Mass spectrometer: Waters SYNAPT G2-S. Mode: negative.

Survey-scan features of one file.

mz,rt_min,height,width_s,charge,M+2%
292.986,10.09,3.0e2,37,-,-
220.955,10.09,2.6e2,35,-,-
824.714,10.09,2.0e2,33,-,-
444.802,10.09,1.5e2,20,-,-
101.934,10.17,1.3e3,121,-,-
201.859,10.17,1.1e3,91,-,-
824.807,10.17,5.5e2,73,-,-
630.802,10.17,3.3e2,48,-,-
101.924,10.17,3.0e2,65,-,-
307.194,10.23,1.4e3,40,1,-
290.859,10.23,5.6e2,41,-,-
307.824,10.23,4.7e2,40,-,-
542.831,10.23,3.8e2,36,-,-
820.707,10.23,3.5e2,51,-,-
766.772,10.23,2.5e2,64,-,-
474.747,10.23,2.3e2,32,-,-
500.763,10.23,2.2e2,56,-,-
329.810,10.23,2.2e2,92,-,-
648.767,10.23,1.3e2,20,-,-
102.932,10.31,4.0e2,132,-,-
202.858,10.31,3.9e2,84,-,-
694.781,10.31,3.6e2,49,-,-
202.881,10.31,3.0e2,48,-,-
128.928,10.37,1.3e3,180,-,-
212.911,10.37,9.3e2,180,-,-
374.820,10.37,3.4e2,28,-,-
359.848,10.37,3.4e2,25,-,-
500.849,10.37,3.3e2,44,-,-
758.822,10.37,2.4e2,20,-,-
720.785,10.37,2.4e2,41,-,-
165.980,10.37,2.3e2,53,-,-
250.143,10.37,1.6e2,31,-,-
328.810,10.45,5.8e2,61,-,-
292.984,10.45,4.2e2,48,-,-
746.708,10.45,3.9e2,85,-,-
233.973,10.45,2.7e2,205,-,-
773.796,10.45,1.7e2,44,-,-
552.780,10.45,1.6e2,25,-,-
312.836,10.50,9.8e2,91,-,-
584.810,10.50,5.4e2,23,-,-
798.716,10.50,4.3e2,60,-,-
806.739,10.50,3.9e2,32,-,-
746.696,10.50,3.3e2,72,-,-
300.815,10.50,3.1e2,36,-,-
832.751,10.50,2.5e2,41,-,-
239.067,10.50,2.4e2,140,-,-
337.205,10.56,1.4e3,36,1,-
280.898,10.56,7.4e2,81,-,-
516.805,10.56,4.5e2,64,-,-
788.772,10.56,3.8e2,48,-,-
722.780,10.56,3.1e2,76,-,-
792.856,10.56,2.1e2,68,-,-
418.878,10.56,1.8e2,48,-,-
652.781,10.64,6.0e2,43,-,-
433.061,10.64,4.8e2,28,-,-
432.858,10.64,4.6e2,48,-,-
762.771,10.64,4.1e2,28,-,-
662.740,10.64,3.6e2,84,-,-
848.711,10.64,3.0e2,20,-,-
271.064,10.64,2.7e2,56,-,-
101.942,10.64,2.5e2,28,-,-
754.723,10.64,2.4e2,51,-,-
476.836,10.64,2.1e2,36,-,-
213.911,10.64,2.1e2,60,-,-
432.848,10.70,6.1e2,40,-,-
365.140,10.70,6.1e2,43,-,-
469.108,10.70,3.9e2,28,-,-
660.730,10.70,2.3e2,48,-,-
586.801,10.70,2.2e2,48,-,-
303.199,10.70,2.1e2,23,-,-
144.045,10.70,1.6e2,48,-,-
500.831,10.78,4.8e2,40,-,-
187.096,10.78,3.9e2,31,-,-
149.994,10.78,2.0e2,48,-,-
840.714,10.78,1.2e2,48,-,-
348.885,10.83,6.3e2,69,-,-
135.896,10.83,4.7e2,20,-,-
752.717,10.83,2.9e2,36,-,-
137.025,10.83,2.5e2,28,-,-
484.869,10.91,1.1e3,91,-,-
706.803,10.91,4.6e2,81,-,-
154.947,10.91,3.2e2,261,-,-
476.842,10.91,2.6e2,56,-,-
299.148,10.97,4.3e2,44,-,-
121.029,10.97,3.3e2,56,-,-
448.819,10.97,2.6e2,53,-,-
606.871,10.97,2.3e2,107,-,-
239.837,10.97,1.9e2,33,-,-
196.025,11.03,3.1e2,33,-,-
490.809,11.03,2.8e2,44,-,-
512.877,11.03,2.5e2,56,-,-
646.855,11.03,2.1e2,61,-,-
280.987,11.03,1.5e2,23,-,-
178.051,11.11,9.2e2,260,1,-
816.768,11.11,3.2e2,96,-,-
544.827,11.11,3.1e2,53,-,-
638.811,11.11,3.0e2,71,-,-
808.818,11.11,2.7e2,28,-,-
364.874,11.11,2.6e2,20,-,-
172.992,11.11,2.3e2,59,-,-
